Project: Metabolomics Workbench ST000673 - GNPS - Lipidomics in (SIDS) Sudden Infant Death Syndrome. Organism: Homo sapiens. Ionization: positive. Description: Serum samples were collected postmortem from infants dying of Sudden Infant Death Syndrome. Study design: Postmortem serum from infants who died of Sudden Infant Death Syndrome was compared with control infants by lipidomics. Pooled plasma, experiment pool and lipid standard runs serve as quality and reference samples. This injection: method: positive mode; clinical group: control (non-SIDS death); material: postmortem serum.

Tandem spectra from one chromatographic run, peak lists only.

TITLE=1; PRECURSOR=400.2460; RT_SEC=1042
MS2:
88.1130  999 | 400.2486  556
383.2795  87 | 271.1532  65
END

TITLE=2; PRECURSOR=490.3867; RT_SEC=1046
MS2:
490.3882  999 | 100.1129  551
88.1135  84 | 83.0874  42
473.3430  27 | 391.2813  27
455.3388  25 | 149.0223  24
END

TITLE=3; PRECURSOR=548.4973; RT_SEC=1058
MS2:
475.4139  999 | 548.5029  929
419.3518  819 | 149.0594  388
167.0701  197 | 107.0499  180
531.4750  129 | 163.1109  46
END

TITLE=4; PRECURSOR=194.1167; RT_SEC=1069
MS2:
194.1177  999 | 135.0442  546
107.0501  245 | 77.0401  47
58.0685  40
END

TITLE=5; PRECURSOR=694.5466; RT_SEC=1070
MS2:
579.5330  999
END

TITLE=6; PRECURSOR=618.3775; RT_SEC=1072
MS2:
618.3762  999 | 88.1143  241
531.2769  142 | 559.1474  118
559.1736  97 | 558.1487  73
END

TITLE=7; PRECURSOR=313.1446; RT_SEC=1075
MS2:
149.0230  999 | 91.0551  592
313.1441  591 | 205.0846  294
END

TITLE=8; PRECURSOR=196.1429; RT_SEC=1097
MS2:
113.9505  999 | 154.9765  831
196.1422  593 | 112.0499  382
154.0975  288 | 179.0887  177
71.9406  145 | 69.9640  109
73.0302  102 | 179.1083  53
END

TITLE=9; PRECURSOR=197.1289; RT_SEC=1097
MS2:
197.1306  999 | 113.0356  917
155.0803  757 | 155.9851  242
179.1200  130 | 112.0514  128
137.1115  128 | 152.9262  120
180.1007  98 | 114.9482  78
113.0629  77 | 85.0391  67
155.1134  60 | 155.1235  60
END
